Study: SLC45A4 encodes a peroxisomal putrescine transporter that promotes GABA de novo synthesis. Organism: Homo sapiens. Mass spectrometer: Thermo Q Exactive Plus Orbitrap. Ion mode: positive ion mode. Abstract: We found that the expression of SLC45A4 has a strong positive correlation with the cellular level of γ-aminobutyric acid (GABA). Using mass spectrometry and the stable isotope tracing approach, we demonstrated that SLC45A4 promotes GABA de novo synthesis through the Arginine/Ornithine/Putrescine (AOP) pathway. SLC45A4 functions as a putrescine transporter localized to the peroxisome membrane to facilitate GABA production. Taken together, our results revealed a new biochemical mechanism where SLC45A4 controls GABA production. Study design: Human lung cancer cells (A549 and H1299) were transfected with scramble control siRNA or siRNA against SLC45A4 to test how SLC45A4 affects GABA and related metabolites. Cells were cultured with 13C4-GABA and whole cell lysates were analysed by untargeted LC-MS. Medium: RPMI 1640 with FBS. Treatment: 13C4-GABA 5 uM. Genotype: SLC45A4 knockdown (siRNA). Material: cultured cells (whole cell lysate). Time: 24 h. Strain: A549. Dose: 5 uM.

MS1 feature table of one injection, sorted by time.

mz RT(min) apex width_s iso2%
284.870 9.59 1.3e5 16 -
306.851 9.61 5.8e4 15 -
274.959 9.63 6.6e4 16 -
360.906 9.63 3.1e4 13 -
348.070 9.67 4.5e4 12 -
279.920 9.67 3.6e4 94 -
652.052 9.68 1.3e5 6 -
320.896 9.68 3.9e4 80 -
630.070 9.69 2.4e5 7 -
625.114 9.69 1.1e5 8 -
674.033 9.69 5.9e4 6 -
184.889 9.69 4.6e4 70 -
138.055 9.69 4.5e4 11 -
186.076 9.69 4.1e4 8 -
422.035 9.69 3.4e4 8 -
204.086 9.70 1.4e5 7 -
668.017 9.70 4.3e4 7 -
646.035 9.71 5.0e4 8 -
162.907 9.72 8.3e4 70 -
118.065 9.75 3.5e4 223 -
350.217 9.76 4.2e4 42 -
273.253 9.76 3.9e4 83 -
169.133 9.78 3.0e4 457 -
332.561 9.78 7.7e4 6 -
708.079 9.79 1.2e5 8 -
784.064 9.79 7.3e4 9 -
338.341 9.79 5.3e4 114 -
478.323 9.79 5.2e4 8 -
351.535 9.79 4.9e4 7 -
702.062 9.79 4.2e4 8 -
110.072 9.79 3.1e4 57 -
686.097 9.80 2.7e5 8 -
175.119 9.80 9.1e4 22 -
195.624 9.80 6.8e4 7 -
164.056 9.80 4.1e4 11 -
176.084 9.80 3.1e4 15 -
168.154 9.81 9.2e4 7 -
239.665 9.82 3.8e4 24 -
335.073 9.84 7.4e4 6 -
191.066 9.85 4.2e4 8 -
